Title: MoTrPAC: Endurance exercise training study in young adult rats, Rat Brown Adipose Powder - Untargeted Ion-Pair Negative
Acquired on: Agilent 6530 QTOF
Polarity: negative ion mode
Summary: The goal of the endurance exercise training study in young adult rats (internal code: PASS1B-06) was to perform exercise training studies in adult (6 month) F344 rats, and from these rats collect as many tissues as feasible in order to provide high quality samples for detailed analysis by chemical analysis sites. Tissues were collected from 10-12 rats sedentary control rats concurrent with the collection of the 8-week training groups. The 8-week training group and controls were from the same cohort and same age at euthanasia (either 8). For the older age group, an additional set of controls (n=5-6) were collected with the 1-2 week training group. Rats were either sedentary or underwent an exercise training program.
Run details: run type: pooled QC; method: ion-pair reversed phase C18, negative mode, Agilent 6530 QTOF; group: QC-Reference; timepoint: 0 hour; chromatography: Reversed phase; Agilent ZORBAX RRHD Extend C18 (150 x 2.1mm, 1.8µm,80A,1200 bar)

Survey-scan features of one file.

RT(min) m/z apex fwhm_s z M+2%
6.77 434.957 3.4e3 6 - -
6.77 580.982 3.1e3 6 - -
6.77 400.976 2.7e3 7 - -
6.77 552.985 2.7e3 6 - -
6.77 392.928 2.5e3 4 - -
6.77 326.934 2.4e3 4 - -
6.77 399.977 2.4e3 8 - -
6.77 424.959 2.3e3 6 - -
6.77 656.970 2.2e3 6 - -
6.77 410.927 2.2e3 8 - -
6.77 404.032 1.9e3 6 - -
6.77 480.019 1.7e3 6 - -
6.78 373.024 6.9e3 5 - -
6.78 477.007 6.1e3 9 - -
6.78 485.014 5.4e3 5 - -
6.78 290.965 4.2e3 7 - -
6.78 513.015 3.6e3 7 - -
6.78 228.965 2.5e3 7 - -
6.78 436.949 2.4e3 21 - -
6.78 592.946 2.2e3 7 - -
6.78 354.950 2.0e3 7 - -
6.78 394.952 1.8e3 6 - -
6.80 300.985 7.2e3 8 - -
6.80 330.975 6.2e3 6 - -
6.80 401.020 5.6e3 10 - -
6.80 352.955 5.1e3 9 - -
6.80 376.977 5.0e3 6 - -
6.80 382.990 4.6e3 6 - -
6.80 499.056 4.5e3 4 - -
6.80 385.021 4.4e3 4 - -
6.80 319.018 3.8e3 7 - -
6.80 354.994 3.7e3 7 - -
6.80 482.105 3.3e3 6 - -
6.80 549.023 3.1e3 6 - -
6.80 313.000 3.0e3 6 - -
6.80 302.981 2.7e3 7 - -
6.80 419.020 2.4e3 9 - -
6.80 409.047 2.3e3 5 - -
6.80 461.001 2.3e3 4 - -
6.80 524.980 2.3e3 10 - -
